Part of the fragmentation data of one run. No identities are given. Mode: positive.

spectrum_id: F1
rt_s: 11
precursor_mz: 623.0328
peaks:
  623.0333: 999
  559.0211: 45
  558.0195: 265
  541.0046: 71
  540.0035: 820
  477.9892: 193
  476.9924: 42
  475.9970: 148
  457.9785: 49
  455.9897: 190
  415.9781: 114
  413.9731: 145
  393.9698: 182
  351.9597: 76
  331.9502: 117
  311.9481: 62
  291.9412: 69
  245.9348: 58

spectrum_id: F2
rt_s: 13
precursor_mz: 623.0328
peaks:
  623.0294: 999
  558.0188: 320
  541.0070: 66
  540.0032: 969
  477.9865: 377
  455.9865: 112
  434.9632: 68
  394.9716: 79
  393.9751: 169
  353.9553: 71
  351.9552: 88
  349.9571: 59
  289.9380: 83
  269.9324: 78

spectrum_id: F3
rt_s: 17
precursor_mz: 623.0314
peaks:
  623.0309: 999
  558.0159: 261
  541.0057: 87
  540.0062: 840
  477.9879: 372
  475.9914: 260
  455.9875: 191
  415.9807: 75
  413.9737: 144
  395.9622: 54
  393.9711: 275
  371.9716: 48
  353.9564: 50
  352.9482: 50
  351.9591: 82
  331.9536: 114
  291.9357: 52
  289.9415: 81

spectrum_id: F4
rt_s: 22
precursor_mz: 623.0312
peaks:
  623.0294: 999
  559.0152: 55
  558.0138: 405
  541.0079: 56
  540.0039: 815
  519.9898: 44
  477.9894: 282
  476.9874: 48
  475.9873: 125
  455.9809: 127
  415.9702: 72
  413.9749: 115
  393.9650: 126
  351.9622: 90
  333.9472: 51
  331.9488: 47
  289.9405: 40
  204.9733: 64

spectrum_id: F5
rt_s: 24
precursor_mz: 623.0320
peaks:
  623.0333: 999
  559.0280: 60
  558.0146: 256
  541.0034: 81
  540.0070: 826
  478.9892: 45
  477.9868: 266
  475.9902: 151
  455.9927: 160
  416.9739: 42
  415.9725: 82
  413.9771: 75
  393.9737: 153
  333.9510: 53
  331.9569: 66
  309.9480: 43
  247.9302: 63
  228.9126: 41

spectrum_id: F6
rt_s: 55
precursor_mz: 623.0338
peaks:
  623.0325: 999
  558.0132: 253
  541.0135: 107
  540.0060: 756
  477.9921: 269
  475.9938: 197
  457.9834: 75
  455.9845: 145
  415.9711: 66
  413.9748: 109
  395.9676: 52
  393.9720: 195
  353.9593: 63
  351.9604: 119
  331.9512: 106
  309.9573: 64
  292.9204: 52
  248.9809: 53

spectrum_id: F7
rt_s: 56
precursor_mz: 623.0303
peaks:
  623.0327: 999
  558.0121: 196
  541.0057: 171
  540.0042: 732
  477.9897: 271
  477.0015: 57
  475.9917: 136
  455.9808: 71
  415.9741: 93
  413.9762: 67
  395.9655: 45
  393.9665: 171
  351.9588: 58
  333.9472: 52
  332.9254: 46
  331.9508: 109
  289.9448: 49
  248.9792: 45

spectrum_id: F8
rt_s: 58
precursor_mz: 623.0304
peaks:
  623.0300: 999
  559.0209: 63
  558.0178: 271
  541.0135: 81
  540.0042: 922
  477.9885: 357
  475.9969: 167
  457.9776: 98
  456.9893: 65
  455.9891: 156
  415.9846: 69
  414.9613: 52
  413.9752: 90
  393.9683: 169
  351.9576: 52
  331.9555: 154
  291.9386: 60
  289.9438: 68

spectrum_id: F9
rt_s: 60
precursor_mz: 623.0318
peaks:
  623.0322: 999
  559.0150: 53
  558.0153: 226
  541.0098: 69
  540.0037: 908
  477.9904: 431
  475.9945: 250
  455.9846: 178
  415.9669: 158
  414.9604: 49
  413.9766: 147
  393.9641: 145
  373.9649: 68
  352.9422: 55
  351.9594: 67
  336.9512: 61
  309.9490: 69
  291.9371: 64

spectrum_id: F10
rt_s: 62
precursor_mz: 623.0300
peaks:
  623.0317: 999
  559.0319: 59
  558.0208: 281
  541.0128: 112
  540.0062: 933
  478.9790: 56
  477.9884: 307
  475.9948: 137
  455.9859: 202
  415.9702: 131
  413.9748: 115
  395.9705: 102
  393.9697: 242
  373.9629: 56
  353.9503: 54
  351.9601: 117
  331.9489: 66
  289.9420: 52

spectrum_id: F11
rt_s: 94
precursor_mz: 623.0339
peaks:
  623.0315: 999
  558.0132: 240
  541.0138: 94
  540.0060: 734
  494.0026: 55
  477.9891: 342
  476.9845: 71
  475.9892: 131
  455.9888: 162
  416.9749: 50
  415.9711: 184
  413.9829: 102
  393.9706: 192
  351.9603: 54
  331.9482: 90
  289.9425: 87
  274.9337: 50
  125.9902: 62

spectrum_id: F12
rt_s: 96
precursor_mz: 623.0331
peaks:
  623.0306: 999
  602.0233: 43
  558.0181: 224
  541.0074: 110
  540.0036: 840
  478.9908: 59
  477.9878: 311
  475.9901: 149
  455.9889: 159
  415.9729: 131
  413.9802: 92
  393.9680: 134
  391.9768: 48
  351.9635: 71
  331.9507: 86
  290.9281: 51
  289.9403: 102
  125.9913: 39

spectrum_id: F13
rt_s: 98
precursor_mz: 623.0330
peaks:
  623.0313: 989
  558.0187: 371
  541.0096: 184
  540.0043: 999
  478.9937: 85
  477.9890: 381
  475.9951: 262
  457.9837: 88
  455.9847: 164
  415.9750: 84
  413.9724: 150
  395.9653: 62
  393.9668: 130
  353.9570: 107
  331.9535: 76
  291.9448: 65
  287.9434: 76
  269.9329: 85

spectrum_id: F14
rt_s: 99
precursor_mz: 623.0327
peaks:
  623.0312: 999
  559.0202: 65
  558.0191: 236
  541.0101: 159
  540.0079: 918
  478.9845: 57
  477.9897: 275
  475.9851: 135
  457.9873: 56
  455.9865: 173
  415.9745: 99
  413.9749: 161
  393.9683: 165
  331.9532: 69
  329.9561: 54
  289.9413: 97
  288.9396: 56
  248.9142: 70

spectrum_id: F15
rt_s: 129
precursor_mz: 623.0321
peaks:
  623.0312: 913
  558.0175: 243
  541.0098: 108
  540.0044: 999
  477.9870: 295
  475.9939: 100
  457.9801: 66
  455.9861: 131
  435.9828: 44
  434.9656: 35
  415.9726: 109
  413.9780: 50
  394.9770: 41
  393.9695: 217
  354.9336: 44
  331.9480: 73
  292.9175: 37
  287.9472: 50

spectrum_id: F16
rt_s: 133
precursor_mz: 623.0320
peaks:
  623.0336: 999
  558.0142: 326
  542.0089: 53
  541.0086: 136
  540.0052: 842
  477.9891: 402
  475.9931: 217
  457.9795: 70
  455.9872: 151
  415.9731: 168
  413.9739: 56
  393.9734: 202
  351.9584: 63
  333.9478: 68
  331.9514: 111
  329.9541: 78
  290.9281: 68
  289.9464: 86

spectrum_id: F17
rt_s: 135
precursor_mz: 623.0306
peaks:
  623.0304: 999
  558.0132: 199
  541.0121: 117
  540.0032: 874
  477.9874: 408
  475.9905: 239
  457.9807: 64
  455.9829: 129
  415.9790: 84
  413.9760: 134
  395.9623: 53
  393.9710: 246
  353.9482: 52
  351.9602: 60
  333.9487: 60
  331.9559: 85
  329.9617: 61
  289.9445: 74

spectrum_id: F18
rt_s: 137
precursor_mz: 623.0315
peaks:
  623.0314: 790
  559.0099: 48
  558.0121: 284
  541.0084: 128
  540.0056: 999
  477.9921: 296
  475.9981: 97
  455.9873: 180
  415.9695: 75
  413.9706: 132
  395.9676: 59
  393.9678: 200
  391.9774: 47
  351.9609: 67
  337.1057: 41
  331.9523: 100
  289.9366: 62
  248.9786: 40

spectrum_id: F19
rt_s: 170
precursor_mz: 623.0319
peaks:
  623.0312: 999
  558.0149: 247
  541.0060: 126
  540.0048: 870
  478.9883: 76
  477.9900: 241
  475.9896: 164
  457.9860: 64
  455.9855: 109
  415.9689: 153
  413.9766: 168
  395.9642: 49
  393.9709: 165
  353.9617: 56
  335.1857: 51
  331.9530: 148
  295.1582: 51
  291.9418: 45

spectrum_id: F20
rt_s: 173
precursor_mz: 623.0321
peaks:
  623.0309: 999
  558.0139: 232
  541.0037: 75
  540.0045: 707
  477.9867: 265
  475.9970: 176
  455.9836: 119
  415.9757: 62
  413.9688: 169
  393.9688: 134
  353.9593: 77
  351.9597: 67
  337.1100: 76
  331.9560: 63
  291.9362: 45
  289.9422: 73
  274.9355: 72
  269.9365: 84

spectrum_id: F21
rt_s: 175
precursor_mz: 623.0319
peaks:
  623.0300: 999
  559.0208: 76
  558.0150: 296
  540.9981: 132
  540.0052: 994
  477.9884: 350
  475.9942: 180
  455.9865: 143
  416.9520: 67
  415.9702: 133
  413.9766: 159
  395.9591: 68
  393.9707: 183
  353.9587: 78
  333.9529: 103
  331.9485: 79
  290.9332: 57
  248.9886: 61

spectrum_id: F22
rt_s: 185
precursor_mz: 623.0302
peaks:
  623.0319: 999
  558.0167: 246
  541.0109: 142
  540.0065: 950
  477.9860: 293
  475.9922: 213
  457.9808: 94
  455.9837: 194
  415.9668: 114
  413.9786: 133
  393.9719: 157
  351.9567: 115
  341.1553: 77
  331.9559: 72
  311.9444: 79
  309.1619: 78
  309.1235: 66
  291.9395: 95

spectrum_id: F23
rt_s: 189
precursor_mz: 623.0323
peaks:
  623.0300: 994
  558.0174: 319
  542.0174: 66
  541.0039: 141
  540.0071: 999
  478.9870: 65
  477.9863: 377
  475.9932: 248
  455.9846: 73
  415.9736: 182
  393.9727: 362
  351.9550: 65
  339.1577: 81
  331.9547: 139
  323.1437: 73
  290.9233: 65
  289.9418: 64
  137.0588: 69

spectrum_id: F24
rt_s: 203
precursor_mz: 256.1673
peaks:
  237.0598: 38
  179.1046: 37
  168.0872: 144
  167.0846: 999
  166.0728: 82
  165.0678: 276
  159.1105: 32
  155.9711: 33
  153.0672: 39
  152.0603: 178
  139.0753: 44
  137.0944: 122
  133.1021: 54
  123.0785: 126
  119.0845: 36
  109.0626: 37
  105.0681: 50
  69.0679: 39

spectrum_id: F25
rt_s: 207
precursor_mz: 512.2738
peaks:
  512.2726: 635
  496.2476: 287
  495.2513: 900
  477.2343: 116
  452.2564: 69
  437.2364: 91
  436.2291: 251
  435.2277: 999
  337.1588: 68
  323.1464: 132
  279.1197: 52
  267.1192: 55
  255.1290: 54
  253.1363: 66
  223.0902: 66
  209.0745: 162
  197.0772: 71
  181.0825: 69

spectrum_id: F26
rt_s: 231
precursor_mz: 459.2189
peaks:
  457.2595: 165
  386.2067: 487
  385.2026: 999
  326.1621: 111
  269.1312: 69
  255.1309: 69
  251.1240: 94
  237.1367: 79
  223.0893: 89
  201.1089: 84
  198.0901: 67
  197.0752: 126
  181.0844: 180
  159.0911: 100
  137.0928: 73
  137.0564: 100
  123.0804: 88
  123.0388: 138

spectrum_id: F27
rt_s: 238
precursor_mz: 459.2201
peaks:
  457.2605: 116
  386.2076: 216
  385.2005: 999
  341.1579: 75
  326.1617: 67
  311.1468: 69
  255.1166: 106
  198.1106: 122
  197.1110: 115
  197.0798: 111
  179.0656: 75
  165.0520: 70
  137.0554: 65
  123.0403: 121
  121.0952: 68
  113.0581: 95
  109.0993: 77
  97.0643: 113

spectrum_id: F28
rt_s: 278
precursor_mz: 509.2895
peaks:
  509.2899: 224
  495.2745: 148
  451.2469: 212
  438.2351: 302
  437.2323: 999
  343.1885: 146
  295.1163: 111
  267.1193: 120
  255.1482: 127
  209.0788: 116
  197.1053: 189
  185.1067: 155
  183.0911: 110
  159.0890: 150
  137.0578: 88
  123.0805: 89
  123.0389: 106
  95.0482: 120

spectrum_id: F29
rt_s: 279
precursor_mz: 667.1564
peaks:
  665.1624: 90
  627.1497: 92
  581.1353: 330
  580.1420: 303
  579.1399: 999
  578.1509: 226
  577.1419: 898
  409.1999: 96
  367.2086: 93
  335.1779: 106
  309.1308: 97
  295.1473: 106
  253.1030: 187
  237.1085: 203
  235.1298: 146
  209.0750: 189
  137.0550: 169
  123.0399: 95

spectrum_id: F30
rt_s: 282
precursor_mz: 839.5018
peaks:
  839.5008: 999
  819.5225: 5
  812.5099: 6
  811.5084: 5
  632.3662: 6

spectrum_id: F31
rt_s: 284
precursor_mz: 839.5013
peaks:
  839.5030: 999
  403.1972: 44
  385.1764: 35
  382.1802: 30
  369.1819: 46
  253.1411: 27
  239.1264: 28
  237.1123: 53
  223.0887: 32
  209.0777: 30
  197.0794: 32
  195.1017: 30
  181.0539: 30
  138.0621: 46
  137.0563: 57
  123.0402: 52
  107.0842: 29
  97.0653: 31

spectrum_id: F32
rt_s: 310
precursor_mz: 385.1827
peaks:
  255.1178: 134
  197.0773: 81
  181.0835: 85
  179.0690: 58
  169.0891: 77
  151.0561: 124
  150.0522: 999
  139.0766: 75
  137.0950: 59
  132.0433: 80
  123.0796: 100
  123.0387: 72
  121.0577: 125
  106.0645: 430
  99.0785: 51
  99.0423: 54
  97.0648: 99
  95.0843: 83

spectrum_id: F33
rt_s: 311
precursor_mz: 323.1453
peaks:
  323.1456: 45
  321.1989: 25
  309.1936: 24
  297.1900: 50
  296.1869: 131
  295.1814: 30
  282.1682: 168
  281.1631: 999
  253.1327: 28
  209.0778: 26
  205.0811: 20
  176.1062: 335
  148.0746: 52
  137.0961: 23
  123.0823: 38
  109.1015: 28

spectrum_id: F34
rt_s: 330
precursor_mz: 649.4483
peaks:
  649.4492: 999
  647.3315: 56
  351.1710: 52
  339.1460: 53
  335.1473: 55
  313.1551: 55
  277.1708: 55
  277.1434: 63
  255.1175: 52
  221.1140: 59
  181.0791: 92
  179.1079: 57
  179.0678: 65
  164.0799: 53
  139.0712: 69
  137.0542: 110
  123.0786: 82
  123.0426: 133

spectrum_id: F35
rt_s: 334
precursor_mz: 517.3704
peaks:
  517.3725: 999
  515.3296: 48
  271.1120: 49
  261.1105: 47
  255.1206: 116
  253.1396: 46
  237.1086: 85
  235.1350: 50
  197.0769: 106
  195.0993: 81
  193.0797: 51
  177.0912: 52
  165.0893: 48
  137.0555: 62
  125.0935: 45
  123.0816: 44
  123.0398: 122
  97.0639: 97

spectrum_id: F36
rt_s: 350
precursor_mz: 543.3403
peaks:
  543.3394: 999
  487.2805: 83
  408.2418: 252
  407.2408: 857
  341.1563: 59
  293.1717: 78
  253.1062: 47
  223.0930: 80
  211.0940: 64
  209.0750: 66
  195.1009: 86
  193.0829: 64
  181.0816: 87
  177.0890: 50
  137.0966: 46
  137.0563: 61
  123.0401: 136
  99.0432: 51

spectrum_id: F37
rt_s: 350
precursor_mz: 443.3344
peaks:
  443.3347: 999
  255.1173: 34
  251.1247: 27
  238.1206: 25
  237.1097: 29
  223.0927: 25
  209.0785: 25
  197.0761: 51
  181.0825: 50
  137.0948: 32
  123.1159: 23
  123.0793: 79
  123.0406: 86
  119.0869: 23
  112.0829: 24
  111.0770: 28
  99.0419: 44
  97.0624: 25

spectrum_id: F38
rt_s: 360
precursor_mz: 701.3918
peaks:
  327.1976: 329
  311.1807: 103
  309.1801: 113
  293.1747: 580
  284.1947: 107
  283.1898: 511
  266.1821: 201
  265.1790: 999
  256.1977: 130
  255.1937: 500
  247.1665: 115
  237.1848: 361
  237.1122: 103
  219.1744: 105
  210.1915: 149
  209.1897: 901
  137.0552: 145
  123.0399: 165

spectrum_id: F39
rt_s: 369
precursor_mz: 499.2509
peaks:
  295.1489: 314
  267.1182: 387
  255.1212: 471
  253.1030: 457
  251.1250: 377
  237.1098: 436
  235.1272: 346
  209.0766: 317
  197.0750: 482
  195.0987: 282
  193.0809: 357
  181.0793: 653
  179.1041: 249
  179.0681: 239
  138.0617: 262
  137.0552: 999
  123.0798: 349
  123.0398: 888

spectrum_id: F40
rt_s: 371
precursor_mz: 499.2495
peaks:
  497.2753: 256
  311.1497: 363
  309.1677: 276
  267.1195: 345
  255.1227: 307
  253.1067: 342
  251.1241: 294
  237.1089: 999
  223.0909: 386
  209.0787: 361
  197.0787: 490
  195.0964: 289
  193.0800: 289
  181.0824: 637
  179.0667: 320
  137.0550: 381
  123.0784: 260
  123.0396: 856

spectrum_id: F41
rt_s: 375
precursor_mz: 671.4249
peaks:
  671.4236: 999
  669.4077: 20
  615.3578: 46
  409.2471: 17
  408.2427: 104
  407.2402: 444
  362.2198: 17
  361.2174: 82
  360.2137: 353
  329.1572: 20
  255.1212: 18
  237.1078: 17
  209.0760: 19
  197.0770: 20
  195.0991: 22
  151.0718: 27
  137.0576: 28
  123.0405: 51

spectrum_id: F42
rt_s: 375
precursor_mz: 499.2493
peaks:
  369.1852: 390
  255.1178: 408
  251.1239: 379
  239.0557: 694
  237.1094: 576
  235.1275: 419
  221.0444: 509
  197.0788: 433
  195.0969: 430
  195.0614: 547
  193.0480: 594
  181.0831: 850
  179.0658: 572
  177.0522: 408
  149.0569: 819
  125.0217: 420
  123.0793: 451
  123.0404: 999

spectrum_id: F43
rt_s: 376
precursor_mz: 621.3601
peaks:
  621.3602: 999
  619.4461: 22
  619.3627: 12
  618.3680: 11
  565.2971: 23
  540.0013: 30
  522.3104: 21
  521.3057: 65
  520.2952: 16
  519.2932: 33
  477.9940: 10
  323.1468: 13
  321.1672: 10
  195.0977: 10
  193.0831: 16
  181.0827: 16
  137.0551: 12
  123.0401: 20

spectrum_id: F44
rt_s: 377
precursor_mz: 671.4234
peaks:
  671.4227: 999
  604.3746: 40
  450.2672: 37
  408.2424: 224
  407.2390: 671
  367.1671: 37
  361.2149: 177
  360.2134: 728
  351.1788: 44
  329.1571: 51
  255.1179: 67
  253.1081: 50
  209.0780: 62
  197.0787: 66
  181.0809: 57
  177.0846: 39
  151.0710: 47
  123.0401: 102

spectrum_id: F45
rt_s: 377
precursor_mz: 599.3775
peaks:
  548.3207: 744
  546.3048: 205
  378.1898: 352
  331.1540: 617
  322.1266: 999
  304.1177: 562
  294.1312: 466
  276.1214: 838
  275.0889: 234
  260.1272: 180
  257.0777: 220
  248.1269: 200
  247.0947: 192
  232.1319: 894
  230.1167: 558
  204.1377: 234
  169.0477: 201
  136.0737: 191

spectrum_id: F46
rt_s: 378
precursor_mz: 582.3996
peaks:
  322.1289: 454
  304.1179: 385
  302.1010: 364
  294.1332: 275
  277.1233: 149
  276.1218: 842
  260.1273: 114
  258.1113: 145
  248.1270: 229
  233.1338: 134
  232.1317: 999
  231.1197: 141
  230.1164: 955
  204.1362: 261
  203.1060: 110
  202.1211: 193
  179.0323: 183
  169.0477: 172

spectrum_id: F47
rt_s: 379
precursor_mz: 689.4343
peaks:
  689.4354: 999
  634.3766: 29
  633.3722: 42
  517.3223: 41
  385.1860: 20
  351.1723: 19
  329.1541: 34
  311.1510: 21
  295.1499: 22
  255.1202: 41
  237.1069: 22
  209.0777: 19
  197.0781: 35
  195.0972: 30
  181.0809: 43
  137.0558: 24
  123.0787: 20
  123.0396: 35

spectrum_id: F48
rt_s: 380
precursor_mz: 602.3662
peaks:
  602.3666: 999
  548.3168: 44
  547.3045: 37
  546.3053: 143
  490.2370: 17
  472.2289: 18
  428.2444: 20
  354.1775: 18
  353.1712: 41
  329.1555: 36
  311.1474: 20
  279.1530: 20
  279.1004: 35
  251.1034: 25
  239.1239: 18
  209.0769: 27
  137.0543: 21
  123.0404: 43

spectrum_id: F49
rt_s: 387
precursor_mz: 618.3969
peaks:
  618.3977: 999
  616.3792: 520
  540.0034: 360
  393.9680: 135
  329.1562: 608
  325.1602: 124
  313.1602: 256
  269.1350: 146
  255.1192: 173
  253.1385: 170
  237.1083: 146
  209.0787: 262
  197.0749: 189
  195.0979: 157
  193.0827: 136
  183.0651: 150
  181.0815: 259
  123.0397: 455

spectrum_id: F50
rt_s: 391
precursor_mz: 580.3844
peaks:
  580.3837: 999
  524.3225: 108
  479.3219: 67
  478.3168: 205
  422.2505: 47
  405.2463: 93
  404.2438: 257
  376.2476: 85
  362.2321: 144
  348.1790: 110
  330.1697: 145
  303.1781: 56
  302.1740: 245
  274.1041: 49
  246.1129: 43
  228.1009: 91
  202.1192: 49
  123.0404: 51

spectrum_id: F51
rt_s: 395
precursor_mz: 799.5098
peaks:
  799.5090: 999
  665.4139: 19
  664.4122: 82
  663.4084: 160
  489.3048: 55
  488.2980: 198
  408.2444: 69
  407.2415: 277
  360.2143: 45
  280.1601: 19
  279.1568: 116
  266.1487: 17
  253.1031: 17
  219.1210: 24
  184.0732: 49
  151.0718: 29
  137.0556: 19
  123.0414: 22

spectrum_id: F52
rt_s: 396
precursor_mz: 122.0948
peaks:
  122.0945: 999
  120.0776: 173
  107.0702: 225
  106.0632: 292
  105.0427: 72
  80.0569: 30
  79.0535: 120

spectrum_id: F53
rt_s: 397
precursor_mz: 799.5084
peaks:
  799.5103: 999
  732.4686: 69
  664.4133: 55
  663.4117: 137
  578.3470: 60
  577.3517: 47
  489.3051: 67
  488.2974: 332
  441.2191: 38
  429.2017: 36
  408.2418: 103
  407.2403: 381
  255.1194: 47
  209.0780: 69
  184.0690: 65
  181.0821: 68
  137.0564: 38
  123.0393: 90

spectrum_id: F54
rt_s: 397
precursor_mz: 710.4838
peaks:
  450.2134: 200
  404.2068: 312
  394.1490: 259
  386.1950: 458
  377.1403: 233
  376.1393: 987
  358.1285: 284
  348.1441: 730
  332.1485: 180
  331.1375: 227
  330.1334: 999
  314.1365: 237
  312.1227: 272
  304.1525: 185
  302.1383: 762
  286.1425: 435
  284.1273: 768
  256.1325: 191

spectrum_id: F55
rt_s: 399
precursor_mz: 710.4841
peaks:
  460.2695: 246
  430.1858: 208
  404.2048: 294
  394.1480: 304
  386.1960: 806
  376.1373: 652
  374.1239: 525
  358.2018: 556
  358.1276: 220
  348.1433: 624
  346.1299: 214
  330.1331: 999
  312.1223: 311
  302.1378: 593
  286.1418: 466
  285.1308: 255
  284.1278: 979
  256.1320: 315

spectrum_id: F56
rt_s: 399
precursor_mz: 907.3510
peaks:
  907.3530: 999
  652.4098: 87
  651.4041: 211
  649.3893: 31
  488.2957: 28
  407.2383: 45
  387.2031: 24
  271.1146: 24
  267.1193: 29
  255.1193: 27
  253.1027: 35
  223.0940: 35
  197.0802: 36
  195.1019: 36
  179.1039: 36
  138.0635: 26
  137.0558: 33
  123.0404: 64

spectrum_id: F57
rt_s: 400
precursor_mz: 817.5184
peaks:
  817.5195: 999
  761.4540: 29
  427.2248: 19
  413.1772: 26
  399.1929: 25
  341.1560: 23
  307.1597: 19
  295.1537: 19
  267.1174: 29
  255.1186: 22
  237.1114: 27
  223.0902: 26
  209.0757: 24
  197.0759: 35
  195.0985: 20
  181.0823: 26
  137.0546: 40
  123.0402: 75

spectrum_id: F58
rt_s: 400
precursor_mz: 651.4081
peaks:
  651.4081: 999
  649.3922: 497
  596.3466: 25
  595.3467: 73
  594.3331: 19
  593.3244: 46
  521.2775: 19
  323.1447: 13
  293.1329: 13
  279.1541: 27
  255.1238: 14
  251.1274: 13
  211.0912: 12
  195.1006: 19
  181.0815: 24
  179.0674: 15
  137.0556: 15
  123.0395: 28

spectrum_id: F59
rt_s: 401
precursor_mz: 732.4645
peaks:
  732.4651: 999
  730.4502: 602
  677.4087: 17
  676.4033: 62
  675.3905: 19
  674.3878: 40
  600.3115: 16
  329.1580: 16
  279.1542: 29
  255.1182: 25
  253.1043: 17
  223.0948: 15
  197.0766: 19
  195.0981: 20
  193.0828: 19
  181.0814: 24
  137.0548: 28
  123.0400: 37

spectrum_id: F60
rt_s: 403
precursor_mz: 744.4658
peaks:
  744.4661: 999
  691.4175: 11
  690.4178: 41
  689.4054: 20
  688.4022: 44
  616.3414: 6
  614.3286: 7
  443.2269: 6
  385.1821: 8
  255.1202: 9
  253.1054: 7
  237.1095: 6
  223.0910: 6
  209.0765: 7
  195.0984: 6
  181.0815: 7
  137.0553: 8
  123.0402: 11

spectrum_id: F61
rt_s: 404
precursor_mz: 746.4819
peaks:
  746.4816: 999
  744.4668: 606
  691.4254: 20
  690.4200: 64
  689.4060: 15
  688.4050: 46
  663.4109: 14
  255.1178: 16
  237.1073: 15
  123.0397: 19

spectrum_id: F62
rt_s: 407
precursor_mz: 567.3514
peaks:
  391.2108: 189
  335.1489: 214
  323.1475: 183
  317.1403: 431
  290.1477: 260
  289.1423: 826
  275.1269: 283
  267.1186: 168
  261.1468: 322
  261.0726: 245
  243.0648: 245
  237.1075: 180
  233.0794: 380
  215.0683: 999
  205.0827: 226
  187.0743: 559
  181.0833: 286
  123.0387: 305

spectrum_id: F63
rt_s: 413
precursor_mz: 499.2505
peaks:
  497.2346: 238
  309.1693: 284
  295.1527: 390
  255.1200: 502
  251.1240: 327
  237.1076: 383
  235.1291: 361
  223.0914: 346
  209.0789: 284
  197.0762: 349
  195.0986: 481
  193.0829: 358
  183.0615: 307
  181.0813: 973
  179.1036: 313
  179.0683: 259
  137.0563: 420
  123.0404: 999

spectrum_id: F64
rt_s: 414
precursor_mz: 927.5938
peaks:
  927.5937: 999
  664.4111: 25
  663.4074: 46
  617.3900: 65
  616.3835: 168
  408.2429: 51
  407.2414: 188
  360.2121: 17
  347.2081: 39
  279.1564: 38
  266.1473: 27
  219.1226: 43
  209.0788: 17
  195.0995: 15
  179.1042: 18
  151.0711: 36
  137.0558: 17
  123.0415: 20

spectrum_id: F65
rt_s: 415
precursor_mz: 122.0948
peaks:
  122.0943: 999
  120.0786: 110
  107.0714: 262
  106.0637: 236
  105.0435: 88
  95.0484: 53
  81.0668: 46
  79.0528: 126
  77.0381: 83

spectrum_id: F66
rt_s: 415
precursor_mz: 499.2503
peaks:
  369.1904: 360
  309.1716: 391
  295.1525: 604
  281.1324: 344
  255.1223: 477
  239.1273: 377
  237.1065: 771
  235.1277: 574
  223.0929: 392
  209.0755: 589
  197.0781: 617
  195.0951: 691
  193.0825: 654
  181.0815: 999
  179.1009: 575
  179.0683: 609
  137.0546: 555
  123.0397: 963

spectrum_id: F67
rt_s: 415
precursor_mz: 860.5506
peaks:
  860.5504: 999
  858.5356: 67
  805.4897: 13
  804.4858: 26

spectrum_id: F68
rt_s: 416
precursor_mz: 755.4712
peaks:
  755.4721: 999
  753.4487: 18
  700.4170: 18
  699.4048: 40
  381.1929: 14
  369.1895: 13
  367.1691: 15
  295.1531: 15
  267.1207: 23
  253.1012: 16
  237.1104: 17
  223.0941: 15
  209.0780: 26
  197.0755: 14
  181.0829: 18
  179.0674: 13
  137.0539: 17
  123.0408: 28

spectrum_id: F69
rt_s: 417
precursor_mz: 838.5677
peaks:
  634.3559: 105
  532.2887: 130
  515.2828: 129
  514.2816: 352
  504.2252: 207
  459.2198: 171
  458.2177: 492
  448.1582: 421
  440.2056: 196
  430.1483: 203
  420.1638: 295
  403.1549: 226
  402.1538: 999
  385.1500: 105
  384.1456: 478
  374.1584: 164
  356.1497: 355
  338.1379: 238

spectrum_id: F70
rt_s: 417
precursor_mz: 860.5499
peaks:
  860.5491: 999
  858.5338: 245
  805.4869: 14
  804.4877: 31
  803.4726: 6
  802.4717: 9

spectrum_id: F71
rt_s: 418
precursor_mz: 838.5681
peaks:
  514.2808: 288
  504.2228: 176
  458.2178: 436
  448.1629: 288
  440.2068: 297
  430.1476: 138
  420.1677: 281
  412.2122: 148
  403.1554: 187
  402.1535: 999
  385.1467: 169
  384.1444: 473
  374.1595: 193
  357.1503: 138
  356.1504: 284
  338.1378: 277
  328.1529: 159
  310.1438: 133

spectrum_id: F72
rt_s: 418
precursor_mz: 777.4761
peaks:
  777.4756: 999
  723.4263: 47
  722.4180: 37
  721.4150: 51
  647.3365: 12
  403.1960: 16
  385.1787: 17
  329.1536: 12
  311.1462: 13
  279.1529: 12
  255.1187: 19
  237.1066: 14
  223.0945: 13
  209.0769: 23
  195.0968: 19
  181.0807: 15
  137.0569: 24
  123.0403: 25

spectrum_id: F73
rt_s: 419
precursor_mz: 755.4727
peaks:
  755.4715: 999
  753.4543: 105
  507.2928: 63
  433.2223: 133
  377.1584: 161
  367.1023: 83
  339.1090: 102
  321.0963: 194
  303.0821: 96
  275.0931: 69
  237.1075: 69
  209.0789: 71
  197.0762: 57
  195.0978: 66
  181.0823: 80
  179.0652: 54
  137.0552: 93
  123.0393: 94

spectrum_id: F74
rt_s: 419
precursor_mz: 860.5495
peaks:
  860.5510: 999
  858.5357: 315
  805.4882: 16
  804.4884: 25
  802.4717: 16
  467.2260: 12
  459.2174: 14
  443.2234: 15
  441.2111: 11
  295.1513: 14
  255.1234: 14
  251.1230: 12
  237.1094: 19
  209.0755: 13
  197.0758: 16
  195.0984: 15
  137.0556: 17
  123.0406: 27

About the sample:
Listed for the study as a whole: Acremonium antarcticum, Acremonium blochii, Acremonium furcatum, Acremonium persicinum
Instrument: impact HD
Preparation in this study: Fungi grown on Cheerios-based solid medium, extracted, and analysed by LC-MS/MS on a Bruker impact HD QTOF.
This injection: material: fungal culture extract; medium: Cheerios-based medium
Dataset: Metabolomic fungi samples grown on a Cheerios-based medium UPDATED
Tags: Metabolomic, fungi, Microbes, Cheerios
Accession: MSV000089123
